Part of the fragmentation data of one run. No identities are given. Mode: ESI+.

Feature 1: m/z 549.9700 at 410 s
moz:525.430; int:12
moz:495.702; int:10
moz:485.680; int:19
moz:475.448; int:23
moz:470.908; int:10
moz:443.467; int:52
moz:388.859; int:34
moz:310.873; int:10
moz:220.142; int:13
moz:190.066; int:9
moz:137.054; int:21
moz:136.062; int:52
moz:92.048; int:7
moz:92.022; int:100

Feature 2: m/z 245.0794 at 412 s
moz:187.094; int:22
moz:172.925; int:6
moz:172.862; int:100
moz:157.892; int:60
moz:156.866; int:49
moz:143.029; int:3
moz:143.002; int:28
moz:136.090; int:5
moz:136.058; int:65
moz:113.966; int:12

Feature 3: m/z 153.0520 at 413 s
moz:134.994; int:49
moz:113.940; int:32
moz:110.126; int:5
moz:110.096; int:82
moz:105.977; int:9
moz:105.959; int:41
moz:105.098; int:4
moz:72.936; int:100
moz:69.937; int:81
moz:69.023; int:4
moz:67.931; int:14

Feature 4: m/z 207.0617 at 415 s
moz:167.966; int:7
moz:167.914; int:96
moz:136.981; int:100
moz:136.059; int:83
moz:132.903; int:71
moz:128.148; int:11
moz:127.956; int:42
moz:112.101; int:27
moz:84.959; int:62

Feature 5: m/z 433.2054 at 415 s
moz:423.093; int:18
moz:378.688; int:8
moz:377.053; int:16
moz:374.899; int:6
moz:374.822; int:100
moz:368.982; int:35
moz:363.773; int:10
moz:337.959; int:63
moz:312.141; int:85
moz:277.004; int:5
moz:276.947; int:21
moz:263.140; int:28
moz:201.919; int:17
moz:176.917; int:44

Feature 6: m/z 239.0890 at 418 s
moz:198.018; int:9
moz:183.014; int:5
moz:182.960; int:52
moz:180.017; int:30
moz:172.864; int:30
moz:153.905; int:36
moz:138.037; int:5
moz:137.995; int:46
moz:98.013; int:5
moz:97.991; int:36
moz:95.005; int:12
moz:85.010; int:4
moz:84.959; int:100

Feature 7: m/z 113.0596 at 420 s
moz:73.928; int:10
moz:72.972; int:6
moz:72.937; int:100
moz:71.928; int:48
moz:70.065; int:15

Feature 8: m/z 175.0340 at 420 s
moz:173.127; int:57
moz:160.074; int:99
moz:149.022; int:22
moz:141.095; int:15
moz:136.932; int:62
moz:134.892; int:23
moz:134.064; int:15
moz:133.049; int:50
moz:124.109; int:12
moz:118.948; int:13
moz:118.920; int:100
moz:104.006; int:17
moz:100.954; int:68
moz:72.941; int:82

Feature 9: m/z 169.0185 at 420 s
moz:152.009; int:22
moz:128.946; int:53
moz:127.957; int:26
moz:99.975; int:5
moz:99.946; int:60
moz:98.935; int:57
moz:96.996; int:77
moz:89.978; int:5
moz:89.941; int:100
moz:81.038; int:3
moz:81.025; int:7
moz:81.000; int:84
moz:72.936; int:34
moz:69.052; int:49

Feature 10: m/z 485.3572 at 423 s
moz:485.355; int:67
moz:446.049; int:58
moz:410.922; int:13
moz:410.885; int:42
moz:410.822; int:42
moz:403.215; int:43
moz:398.776; int:42
moz:396.346; int:63
moz:390.993; int:52
moz:370.916; int:43
moz:253.829; int:22
moz:184.169; int:100
moz:97.027; int:20
moz:84.959; int:43

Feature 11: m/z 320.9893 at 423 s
moz:248.968; int:43
moz:238.826; int:60
moz:176.943; int:30
moz:164.053; int:8
moz:160.908; int:69
moz:154.102; int:15
moz:154.085; int:54
moz:100.080; int:5
moz:100.066; int:8
moz:100.020; int:96
moz:98.072; int:7
moz:98.029; int:100

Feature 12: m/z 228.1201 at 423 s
moz:214.825; int:31
moz:210.109; int:10
moz:210.083; int:62
moz:158.895; int:100
moz:123.114; int:42
moz:119.874; int:49
moz:113.984; int:34
moz:112.005; int:5
moz:111.970; int:61
moz:103.937; int:24
moz:96.084; int:6
moz:96.057; int:80
moz:84.960; int:14
moz:70.065; int:60

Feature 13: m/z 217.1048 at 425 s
moz:202.197; int:43
moz:200.919; int:15
moz:198.930; int:34
moz:181.020; int:20
moz:180.919; int:15
moz:178.905; int:50
moz:155.067; int:13
moz:136.928; int:100
moz:131.928; int:70
moz:126.868; int:63
moz:104.898; int:44
moz:97.959; int:31
moz:83.075; int:11
moz:70.984; int:13

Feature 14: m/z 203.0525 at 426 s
moz:167.074; int:4
moz:166.998; int:100
moz:136.983; int:36
moz:127.061; int:4
moz:118.876; int:14
moz:103.093; int:41
moz:72.937; int:37

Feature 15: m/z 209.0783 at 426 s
moz:198.884; int:5
moz:148.075; int:94
moz:140.984; int:54
moz:140.913; int:48
moz:128.010; int:4
moz:127.955; int:100
moz:120.952; int:30
moz:114.018; int:4
moz:99.960; int:42
moz:96.936; int:61
moz:84.983; int:8
moz:84.959; int:46
moz:80.946; int:40
moz:78.918; int:35

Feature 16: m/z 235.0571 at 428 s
moz:179.197; int:18
moz:160.961; int:3
moz:160.909; int:44
moz:148.051; int:21
moz:132.905; int:57
moz:107.108; int:3
moz:107.071; int:11
moz:107.048; int:67
moz:101.032; int:4
moz:100.991; int:100

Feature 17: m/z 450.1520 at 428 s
moz:410.728; int:80
moz:365.239; int:78
moz:353.842; int:54
moz:344.732; int:36
moz:326.153; int:36
moz:320.987; int:18
moz:303.099; int:58
moz:200.930; int:27
moz:162.080; int:18
moz:143.065; int:23
moz:142.081; int:26
moz:141.041; int:49
moz:136.062; int:81
moz:76.019; int:100

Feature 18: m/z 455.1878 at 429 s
moz:455.184; int:99
moz:448.285; int:30
moz:420.825; int:17
moz:398.777; int:53
moz:398.715; int:52
moz:395.857; int:100
moz:386.821; int:21
moz:384.202; int:79
moz:377.822; int:15
moz:260.258; int:19
moz:225.973; int:15
moz:225.954; int:46
moz:203.100; int:20
moz:202.104; int:67

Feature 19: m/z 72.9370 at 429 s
moz:63.962; int:6
moz:63.928; int:100

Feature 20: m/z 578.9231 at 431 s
moz:560.908; int:32
moz:542.906; int:10
moz:467.155; int:21
moz:464.789; int:44
moz:456.034; int:25
moz:446.878; int:11
moz:429.172; int:75
moz:405.805; int:18
moz:346.734; int:33
moz:309.677; int:80
moz:248.076; int:45
moz:231.808; int:50
moz:227.160; int:22
moz:137.064; int:100

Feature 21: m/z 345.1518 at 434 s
moz:345.150; int:34
moz:311.862; int:31
moz:249.908; int:35
moz:248.924; int:14
moz:248.889; int:91
moz:246.073; int:55
moz:237.970; int:7
moz:237.923; int:77
moz:232.082; int:78
moz:136.063; int:100
moz:135.053; int:53
moz:130.048; int:69
moz:129.880; int:55
moz:96.938; int:30

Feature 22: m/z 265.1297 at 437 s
moz:224.850; int:21
moz:222.925; int:7
moz:196.123; int:3
moz:196.028; int:100
moz:191.071; int:58
moz:189.023; int:17
moz:185.082; int:14
moz:162.062; int:11
moz:159.030; int:3
moz:158.993; int:46
moz:136.926; int:39
moz:136.064; int:28
moz:104.927; int:7
moz:64.884; int:5

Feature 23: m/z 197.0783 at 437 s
moz:133.168; int:12
moz:122.969; int:31
moz:120.041; int:19
moz:83.049; int:43
moz:74.929; int:50
moz:71.955; int:6
moz:71.929; int:100
moz:66.941; int:25

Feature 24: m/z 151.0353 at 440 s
moz:122.965; int:55
moz:112.006; int:10
moz:108.961; int:43
moz:108.086; int:8
moz:108.067; int:31
moz:104.955; int:8
moz:85.867; int:8
moz:70.979; int:18
moz:68.982; int:100
moz:67.019; int:36
moz:67.001; int:8
moz:66.986; int:34
moz:66.062; int:6
moz:66.019; int:38

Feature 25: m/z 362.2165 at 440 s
moz:352.782; int:47
moz:332.831; int:24
moz:328.838; int:11
moz:299.849; int:42
moz:240.144; int:100
moz:230.098; int:52
moz:225.123; int:33
moz:188.091; int:38
moz:152.053; int:15
moz:133.827; int:6
moz:123.117; int:42
moz:102.089; int:56
moz:87.009; int:8
moz:86.990; int:39

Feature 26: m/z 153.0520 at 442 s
moz:114.986; int:4
moz:114.967; int:11
moz:114.940; int:100
moz:110.099; int:3
moz:110.070; int:31
moz:96.965; int:10
moz:96.937; int:81
moz:70.980; int:53
moz:68.968; int:6
moz:68.931; int:93
moz:67.937; int:34
moz:66.985; int:27
moz:63.048; int:11

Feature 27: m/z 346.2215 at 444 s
moz:346.223; int:51
moz:291.161; int:12
moz:248.856; int:12
moz:247.135; int:17
moz:246.133; int:100
moz:224.835; int:8
moz:206.102; int:38
moz:189.075; int:35
moz:162.996; int:11
moz:126.056; int:11
moz:102.090; int:18
moz:99.042; int:9
moz:95.085; int:12
moz:84.079; int:16

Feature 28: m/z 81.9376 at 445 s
moz:69.968; int:8
moz:69.938; int:100

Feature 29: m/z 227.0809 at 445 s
moz:188.966; int:6
moz:188.907; int:100
moz:167.862; int:9
moz:156.983; int:8
moz:156.075; int:65
moz:152.951; int:21
moz:125.976; int:73
moz:125.026; int:11
moz:125.000; int:71
moz:122.025; int:7
moz:121.975; int:93
moz:115.095; int:81
moz:113.961; int:23
moz:110.070; int:28

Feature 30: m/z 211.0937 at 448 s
moz:154.940; int:38
moz:123.971; int:20
moz:120.952; int:30
moz:118.947; int:5
moz:118.919; int:43
moz:101.939; int:43
moz:99.016; int:4
moz:98.986; int:39
moz:97.007; int:5
moz:96.989; int:6
moz:96.963; int:100

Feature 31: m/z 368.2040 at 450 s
moz:357.747; int:51
moz:333.807; int:13
moz:333.147; int:17
moz:333.125; int:33
moz:323.027; int:13
moz:305.790; int:39
moz:305.772; int:25
moz:290.812; int:27
moz:226.940; int:43
moz:218.064; int:17
moz:203.857; int:26
moz:184.170; int:100
moz:111.932; int:19
moz:84.959; int:79

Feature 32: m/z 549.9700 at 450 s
moz:532.952; int:36
moz:532.514; int:15
moz:505.150; int:49
moz:502.846; int:5
moz:478.282; int:8
moz:478.215; int:100
moz:472.171; int:62
moz:439.674; int:6
moz:439.652; int:16
moz:237.050; int:54
moz:205.142; int:26
moz:144.136; int:8

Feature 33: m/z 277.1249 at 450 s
moz:240.911; int:49
moz:220.279; int:13
moz:210.201; int:21
moz:192.863; int:15
moz:192.838; int:65
moz:189.043; int:10
moz:162.832; int:59
moz:146.892; int:9
moz:146.861; int:61
moz:145.015; int:46
moz:122.057; int:12
moz:100.931; int:46
moz:92.018; int:56
moz:84.958; int:100

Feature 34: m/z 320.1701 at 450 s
moz:290.768; int:100
moz:285.881; int:57
moz:271.825; int:11
moz:263.884; int:48
moz:201.095; int:23
moz:195.160; int:5
moz:195.036; int:7
moz:178.907; int:12
moz:173.078; int:36
moz:164.049; int:8
moz:125.096; int:79
moz:84.961; int:90
moz:83.114; int:6
moz:83.086; int:65

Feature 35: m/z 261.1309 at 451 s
moz:255.150; int:4
moz:187.866; int:7
moz:172.859; int:29
moz:157.140; int:29
moz:118.978; int:3
moz:118.950; int:12
moz:118.919; int:100
moz:111.043; int:26
moz:97.855; int:18
moz:84.958; int:10

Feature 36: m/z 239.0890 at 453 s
moz:235.769; int:10
moz:153.136; int:23
moz:152.952; int:3
moz:152.902; int:100
moz:87.956; int:13
moz:80.955; int:5

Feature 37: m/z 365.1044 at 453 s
moz:365.103; int:68
moz:336.755; int:8
moz:294.773; int:41
moz:288.824; int:100
moz:284.796; int:60
moz:174.113; int:55
moz:163.990; int:53
moz:140.004; int:5
moz:87.082; int:5
moz:87.042; int:73
moz:85.068; int:5
moz:70.956; int:70

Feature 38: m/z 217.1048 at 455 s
moz:217.104; int:100
moz:198.928; int:5
moz:183.914; int:34
moz:176.893; int:29
moz:174.049; int:33
moz:136.989; int:8
moz:136.930; int:28
moz:120.078; int:63
moz:102.054; int:12
moz:93.973; int:16
moz:84.995; int:18
moz:84.957; int:24
moz:84.051; int:57
moz:67.055; int:20

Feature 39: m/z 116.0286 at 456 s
moz:102.926; int:18
moz:90.937; int:5
moz:90.903; int:42
moz:76.928; int:17
moz:75.043; int:5
moz:75.002; int:100
moz:69.962; int:3
moz:69.934; int:32
moz:62.981; int:9
moz:61.009; int:7
moz:60.986; int:9

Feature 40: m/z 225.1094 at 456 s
moz:208.866; int:43
moz:168.877; int:13
moz:152.186; int:4
moz:137.884; int:92
moz:135.873; int:37
moz:114.093; int:68
moz:111.989; int:18
moz:110.959; int:92
moz:100.959; int:9
moz:100.927; int:100
moz:88.952; int:62
moz:69.077; int:14
moz:63.050; int:23

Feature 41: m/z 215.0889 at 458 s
moz:215.089; int:31
moz:192.878; int:69
moz:180.918; int:83
moz:168.887; int:61
moz:153.900; int:36
moz:147.081; int:41
moz:146.891; int:21
moz:127.956; int:50
moz:116.951; int:54
moz:96.959; int:100
moz:85.962; int:89
moz:84.959; int:92
moz:84.080; int:37
moz:63.982; int:26

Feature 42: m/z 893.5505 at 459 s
moz:862.616; int:100
moz:847.779; int:33
moz:832.421; int:25
moz:803.373; int:21
moz:788.463; int:9
moz:775.419; int:32
moz:758.590; int:19
moz:699.272; int:40
moz:610.711; int:10
moz:595.044; int:13
moz:449.060; int:16
moz:408.943; int:25
moz:113.046; int:11
moz:80.948; int:75

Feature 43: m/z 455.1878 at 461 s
moz:455.185; int:47
moz:440.375; int:13
moz:408.867; int:62
moz:366.220; int:18
moz:361.865; int:37
moz:346.902; int:12
moz:337.884; int:45
moz:336.837; int:37
moz:327.764; int:18
moz:318.333; int:53
moz:305.898; int:32
moz:271.870; int:100
moz:177.174; int:10
moz:158.022; int:16

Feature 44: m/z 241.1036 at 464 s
moz:205.877; int:41
moz:156.893; int:90
moz:150.100; int:50
moz:136.928; int:100
moz:129.102; int:100
moz:127.919; int:83
moz:95.072; int:59

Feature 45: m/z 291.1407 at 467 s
moz:291.139; int:75
moz:275.020; int:20
moz:259.160; int:11
moz:259.115; int:100
moz:216.893; int:35
moz:205.941; int:41
moz:185.113; int:19
moz:153.104; int:36
moz:149.044; int:26
moz:140.068; int:26
moz:136.059; int:29
moz:129.879; int:89
moz:108.043; int:47
moz:107.895; int:9

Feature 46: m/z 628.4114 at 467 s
moz:628.408; int:100
moz:617.660; int:15
moz:612.358; int:21
moz:610.566; int:13
moz:610.487; int:93
moz:605.657; int:26
moz:563.431; int:37
moz:545.752; int:31
moz:537.658; int:11
moz:446.412; int:40
moz:442.802; int:20
moz:352.186; int:23
moz:335.233; int:16
moz:228.151; int:17

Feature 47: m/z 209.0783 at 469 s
moz:192.085; int:6
moz:190.931; int:62
moz:178.917; int:100
moz:152.900; int:51
moz:149.906; int:61
moz:138.987; int:5
moz:138.961; int:38
moz:128.984; int:98
moz:95.974; int:24
moz:93.969; int:71
moz:84.113; int:4
moz:84.077; int:31
moz:69.006; int:6
moz:68.980; int:99

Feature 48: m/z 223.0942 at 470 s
moz:194.999; int:4
moz:182.897; int:28
moz:150.022; int:22
moz:149.065; int:3
moz:149.025; int:72
moz:141.934; int:47
moz:138.026; int:4
moz:137.962; int:100
moz:104.966; int:4
moz:97.976; int:3
moz:97.944; int:40
moz:96.937; int:22
moz:94.011; int:3
moz:93.974; int:35

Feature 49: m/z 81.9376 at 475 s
moz:81.938; int:100
moz:79.940; int:14
moz:73.943; int:25
moz:72.944; int:10

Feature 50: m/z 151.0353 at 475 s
moz:135.028; int:21
moz:111.009; int:69
moz:104.978; int:3
moz:104.959; int:15
moz:84.103; int:7
moz:84.078; int:53
moz:82.040; int:18
moz:69.028; int:12
moz:68.981; int:100
moz:66.029; int:14
moz:66.018; int:38

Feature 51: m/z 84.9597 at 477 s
moz:82.122; int:15
moz:74.251; int:6
moz:67.484; int:10
moz:67.452; int:100

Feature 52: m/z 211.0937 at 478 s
moz:170.024; int:45
moz:168.172; int:38
moz:142.110; int:6
moz:142.088; int:34
moz:139.074; int:4
moz:124.963; int:86
moz:122.969; int:53
moz:107.058; int:50
moz:97.010; int:4
moz:96.961; int:100
moz:89.099; int:7
moz:89.059; int:81
moz:84.078; int:22
moz:77.036; int:51

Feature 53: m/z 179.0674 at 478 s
moz:166.060; int:10
moz:152.103; int:3
moz:152.061; int:17
moz:140.953; int:8
moz:138.964; int:16
moz:120.997; int:7
moz:120.952; int:100
moz:108.976; int:10
moz:103.052; int:26
moz:95.975; int:48
moz:94.960; int:5
moz:84.960; int:24

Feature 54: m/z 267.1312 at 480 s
moz:267.130; int:100
moz:239.954; int:9
moz:224.224; int:5
moz:208.987; int:18
moz:182.972; int:1
moz:182.937; int:8
moz:176.120; int:3
moz:150.855; int:10
moz:127.049; int:3
moz:99.044; int:19
moz:93.119; int:8

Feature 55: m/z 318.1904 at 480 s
moz:292.833; int:15
moz:283.159; int:7
moz:282.877; int:12
moz:259.112; int:19
moz:242.946; int:50
moz:236.835; int:21
moz:228.122; int:34
moz:208.839; int:23
moz:207.910; int:6
moz:188.166; int:7
moz:188.129; int:7
moz:188.089; int:100
moz:132.936; int:34
moz:81.070; int:52

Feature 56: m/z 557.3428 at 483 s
moz:557.338; int:27
moz:538.270; int:30
moz:512.995; int:16
moz:503.738; int:41
moz:486.932; int:15
moz:485.354; int:59
moz:479.851; int:18
moz:472.672; int:89
moz:467.341; int:40
moz:428.867; int:64
moz:424.709; int:13
moz:185.172; int:100
moz:184.171; int:22
moz:154.086; int:36

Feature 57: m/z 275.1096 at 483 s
moz:259.115; int:100
moz:203.060; int:28
moz:199.245; int:7
moz:193.044; int:46
moz:191.833; int:35
moz:176.877; int:10
moz:176.851; int:52
moz:173.867; int:48
moz:144.915; int:10
moz:136.059; int:60
moz:115.034; int:15
moz:97.967; int:54
moz:86.973; int:36
moz:74.930; int:9

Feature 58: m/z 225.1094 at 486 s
moz:209.088; int:75
moz:184.902; int:6
moz:184.861; int:54
moz:156.889; int:48
moz:130.062; int:40
moz:123.112; int:5
moz:123.088; int:12
moz:123.065; int:77
moz:99.091; int:100
moz:91.023; int:5
moz:90.977; int:78
moz:74.963; int:4
moz:74.930; int:87

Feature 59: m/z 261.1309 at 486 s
moz:261.131; int:100
moz:233.154; int:2
moz:233.097; int:36
moz:227.005; int:3
moz:226.960; int:18
moz:224.247; int:10
moz:215.049; int:12
moz:164.055; int:43
moz:152.943; int:36
moz:136.830; int:4
moz:97.063; int:35
moz:86.096; int:75
moz:84.959; int:64

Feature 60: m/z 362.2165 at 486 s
moz:362.214; int:45
moz:322.055; int:18
moz:315.936; int:14
moz:303.826; int:20
moz:290.921; int:28
moz:289.864; int:44
moz:278.903; int:35
moz:273.793; int:10
moz:254.170; int:47
moz:181.132; int:52
moz:103.094; int:33
moz:102.092; int:100
moz:102.068; int:30
moz:99.043; int:17

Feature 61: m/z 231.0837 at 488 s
moz:199.889; int:4
moz:183.220; int:13
moz:172.927; int:34
moz:168.926; int:17
moz:147.966; int:5
moz:147.927; int:48
moz:137.884; int:24
moz:130.114; int:6
moz:130.066; int:60
moz:118.919; int:44
moz:86.954; int:8
moz:84.999; int:6
moz:84.960; int:87
moz:82.046; int:100

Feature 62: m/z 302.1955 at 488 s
moz:285.113; int:28
moz:264.871; int:28
moz:260.136; int:20
moz:238.909; int:93
moz:232.079; int:56
moz:224.869; int:49
moz:220.857; int:56
moz:204.144; int:20
moz:204.111; int:55
moz:203.111; int:54
moz:168.003; int:100
moz:165.961; int:14
moz:90.974; int:76
moz:84.959; int:47

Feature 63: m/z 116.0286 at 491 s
moz:94.928; int:12
moz:75.028; int:57
moz:72.936; int:34
moz:60.986; int:100

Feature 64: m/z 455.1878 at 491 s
moz:455.182; int:100
moz:450.347; int:4
moz:374.711; int:24
moz:367.746; int:2
moz:366.243; int:42
moz:339.149; int:16
moz:318.187; int:3
moz:318.153; int:7
moz:318.102; int:68
moz:213.099; int:18
moz:186.180; int:5

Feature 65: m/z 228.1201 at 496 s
moz:228.122; int:30
moz:182.988; int:2
moz:182.933; int:35
moz:156.887; int:4
moz:121.047; int:2
moz:113.035; int:4
moz:106.940; int:2
moz:86.095; int:100
moz:85.059; int:3
moz:84.958; int:33
moz:74.062; int:10
moz:73.027; int:39
moz:72.080; int:31

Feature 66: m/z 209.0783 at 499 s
moz:209.075; int:30
moz:183.147; int:3
moz:183.090; int:52
moz:180.127; int:2
moz:180.088; int:27
moz:170.156; int:3
moz:170.081; int:35
moz:161.921; int:26
moz:151.074; int:52
moz:126.881; int:8
moz:120.004; int:5
moz:85.081; int:8
moz:84.995; int:7
moz:84.960; int:100

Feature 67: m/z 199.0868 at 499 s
moz:145.050; int:57
moz:116.924; int:13
moz:111.081; int:43
moz:102.949; int:27
moz:102.090; int:100
moz:96.958; int:29
moz:87.961; int:32
moz:85.064; int:45
moz:84.958; int:36
moz:84.079; int:11
moz:72.937; int:84
moz:71.928; int:25
moz:67.052; int:30
moz:62.059; int:37

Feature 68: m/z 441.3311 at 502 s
moz:441.331; int:100
moz:418.059; int:4
moz:361.171; int:4
moz:350.806; int:7
moz:343.251; int:3
moz:342.241; int:11
moz:341.240; int:27
moz:301.209; int:7
moz:244.922; int:2
moz:193.084; int:2
moz:184.203; int:3
moz:184.169; int:30
moz:169.132; int:4
moz:140.145; int:35

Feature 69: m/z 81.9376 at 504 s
moz:82.329; int:8
moz:81.960; int:10
moz:81.936; int:100

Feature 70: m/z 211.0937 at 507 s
moz:211.093; int:74
moz:161.978; int:29
moz:155.078; int:90
moz:150.137; int:7
moz:140.958; int:46
moz:140.130; int:14
moz:140.106; int:92
moz:131.943; int:100
moz:124.960; int:21
moz:101.940; int:78
moz:85.986; int:7
moz:85.944; int:97
moz:82.071; int:51
moz:70.958; int:56

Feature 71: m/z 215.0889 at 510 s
moz:158.119; int:29
moz:155.080; int:7
moz:155.068; int:19
moz:140.914; int:100
moz:139.020; int:2
moz:138.969; int:34
moz:127.862; int:40
moz:125.037; int:51
moz:124.991; int:12
moz:119.006; int:24
moz:112.990; int:57
moz:85.060; int:4

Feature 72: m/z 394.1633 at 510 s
moz:359.865; int:34
moz:335.831; int:38
moz:309.835; int:29
moz:300.798; int:59
moz:281.307; int:57
moz:267.106; int:26
moz:240.975; int:41
moz:196.140; int:39
moz:162.022; int:49
moz:145.063; int:31
moz:130.050; int:100
moz:120.001; int:67
moz:80.947; int:44
moz:69.068; int:44

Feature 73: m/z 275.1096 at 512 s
moz:275.109; int:100
moz:259.111; int:3
moz:233.071; int:3
moz:217.105; int:16
moz:193.906; int:6
moz:189.041; int:2
moz:163.955; int:1
moz:163.921; int:16
moz:145.017; int:20
moz:142.998; int:4
moz:123.011; int:6
moz:86.095; int:6
moz:84.042; int:4
moz:73.011; int:5

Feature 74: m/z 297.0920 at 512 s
moz:257.142; int:6
moz:257.095; int:68
moz:235.187; int:4
moz:235.160; int:15
moz:230.898; int:10
moz:226.104; int:13
moz:162.020; int:11
moz:156.992; int:5
moz:156.964; int:27
moz:144.061; int:6
moz:144.007; int:100
moz:138.076; int:57
moz:136.061; int:60
moz:98.960; int:22

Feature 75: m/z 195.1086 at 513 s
moz:154.975; int:5
moz:154.955; int:4
moz:154.903; int:83
moz:151.862; int:17
moz:151.052; int:69
moz:150.956; int:3
moz:150.914; int:50
moz:141.001; int:5
moz:140.952; int:83
moz:133.916; int:21
moz:89.082; int:4
moz:89.056; int:100
moz:85.946; int:89
moz:81.957; int:28

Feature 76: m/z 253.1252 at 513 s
moz:215.937; int:19
moz:194.859; int:22
moz:177.114; int:37
moz:176.893; int:10
moz:170.922; int:15
moz:150.092; int:15
moz:136.929; int:27
moz:135.062; int:24
moz:133.085; int:92
moz:131.068; int:15
moz:118.063; int:16
moz:90.063; int:27
moz:89.059; int:100
moz:84.958; int:16

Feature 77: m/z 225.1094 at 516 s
moz:182.066; int:75
moz:156.890; int:100
moz:153.917; int:64
moz:135.989; int:22
moz:134.888; int:17
moz:133.969; int:96
moz:123.115; int:23
moz:121.075; int:75
moz:113.962; int:25
moz:96.078; int:81
moz:90.975; int:44
moz:72.045; int:92
moz:70.027; int:83
moz:62.073; int:14

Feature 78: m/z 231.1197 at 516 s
moz:231.118; int:66
moz:186.924; int:6
moz:186.904; int:22
moz:158.166; int:8
moz:155.983; int:94
moz:128.990; int:9
moz:128.942; int:100
moz:112.073; int:92
moz:99.042; int:86
moz:93.870; int:15
moz:88.981; int:46
moz:84.960; int:37
moz:72.080; int:55
moz:70.955; int:77

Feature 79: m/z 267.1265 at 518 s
moz:267.128; int:85
moz:222.920; int:56
moz:208.131; int:58
moz:207.096; int:56
moz:205.910; int:100
moz:197.976; int:72
moz:197.894; int:80
moz:180.980; int:57
moz:180.106; int:54
moz:152.055; int:49
moz:136.060; int:73
moz:113.964; int:62
moz:89.056; int:90
moz:69.033; int:67

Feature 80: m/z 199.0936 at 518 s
moz:142.088; int:5
moz:142.063; int:26
moz:140.959; int:11
moz:122.975; int:31
moz:113.984; int:36
moz:113.079; int:30
moz:102.090; int:47
moz:96.961; int:100
moz:85.067; int:2
moz:77.076; int:3
moz:77.036; int:47
moz:73.988; int:12
moz:69.069; int:18

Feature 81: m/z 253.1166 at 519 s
moz:237.145; int:5
moz:237.103; int:36
moz:214.909; int:17
moz:213.867; int:10
moz:208.987; int:11
moz:195.071; int:32
moz:170.925; int:24
moz:166.194; int:7
moz:123.115; int:33
moz:90.117; int:5
moz:89.101; int:4
moz:89.059; int:100
moz:84.958; int:16
moz:83.897; int:9

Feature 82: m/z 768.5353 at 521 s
moz:768.536; int:100
moz:727.749; int:2
moz:711.668; int:3
moz:704.559; int:2
moz:696.054; int:2
moz:662.670; int:3
moz:655.609; int:3
moz:654.885; int:3
moz:621.882; int:2
moz:371.881; int:2
moz:282.777; int:2
moz:184.166; int:5
moz:136.062; int:3
moz:91.050; int:3

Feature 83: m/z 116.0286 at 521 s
moz:102.078; int:4
moz:102.048; int:36
moz:75.038; int:3
moz:75.001; int:100

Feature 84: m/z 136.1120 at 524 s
moz:136.109; int:89
moz:121.139; int:3
moz:121.088; int:100
moz:118.919; int:51
moz:93.033; int:4
moz:92.993; int:55
moz:79.000; int:2
moz:78.951; int:46

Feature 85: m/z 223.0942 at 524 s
moz:207.101; int:16
moz:156.930; int:22
moz:156.890; int:92
moz:151.920; int:75
moz:149.021; int:49
moz:141.932; int:30
moz:137.965; int:100
moz:133.913; int:32
moz:111.092; int:43
moz:108.915; int:26
moz:97.948; int:27
moz:90.971; int:43
moz:84.960; int:14
moz:73.026; int:37

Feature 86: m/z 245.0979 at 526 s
moz:245.101; int:72
moz:208.915; int:11
moz:200.916; int:11
moz:174.949; int:20
moz:153.907; int:8
moz:145.047; int:31
moz:126.880; int:13
moz:126.052; int:16
moz:124.939; int:28
moz:109.982; int:9
moz:85.027; int:100
moz:68.980; int:37
moz:62.980; int:48
moz:60.083; int:11

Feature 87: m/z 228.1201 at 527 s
moz:186.086; int:29
moz:180.867; int:53
moz:172.031; int:64
moz:164.824; int:41
moz:156.954; int:71
moz:154.893; int:67
moz:142.928; int:47
moz:112.897; int:71
moz:109.971; int:47
moz:108.971; int:34
moz:95.083; int:48
moz:84.957; int:27
moz:81.069; int:100
moz:74.931; int:63

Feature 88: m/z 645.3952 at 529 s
moz:645.389; int:100
moz:628.384; int:10
moz:628.013; int:20
moz:627.382; int:18
moz:602.654; int:21
moz:602.306; int:8
moz:600.840; int:58
moz:593.268; int:10
moz:582.833; int:29
moz:556.691; int:13
moz:492.775; int:27
moz:344.871; int:30
moz:344.205; int:11
moz:96.919; int:19

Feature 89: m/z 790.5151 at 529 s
moz:790.515; int:100
moz:773.723; int:7
moz:773.675; int:23
moz:757.640; int:12
moz:730.752; int:58
moz:725.165; int:8
moz:672.732; int:35
moz:640.250; int:26
moz:604.789; int:42
moz:576.548; int:13
moz:395.221; int:9
moz:338.338; int:10
moz:197.163; int:22
moz:185.173; int:39

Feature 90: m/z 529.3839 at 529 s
moz:489.036; int:55
moz:485.746; int:64
moz:484.893; int:7
moz:484.826; int:100
moz:483.861; int:46
moz:468.195; int:72
moz:463.508; int:10
moz:463.396; int:32
moz:454.853; int:29
moz:440.410; int:34
moz:414.045; int:12
moz:368.187; int:15
moz:327.102; int:11
moz:247.050; int:13

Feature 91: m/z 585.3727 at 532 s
moz:585.373; int:100
moz:487.296; int:3
moz:479.025; int:2
moz:457.674; int:3
moz:445.246; int:2
moz:423.194; int:3
moz:385.270; int:5
moz:285.190; int:7
moz:284.184; int:30
moz:185.173; int:5
moz:184.169; int:17
moz:123.115; int:3
moz:101.019; int:2
moz:83.084; int:3

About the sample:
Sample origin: Homo sapiens
MS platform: 6540 Q-TOF LC/MS
Material: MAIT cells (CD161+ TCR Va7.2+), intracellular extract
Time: 16 h
Treatment: unstimulated control
Dataset: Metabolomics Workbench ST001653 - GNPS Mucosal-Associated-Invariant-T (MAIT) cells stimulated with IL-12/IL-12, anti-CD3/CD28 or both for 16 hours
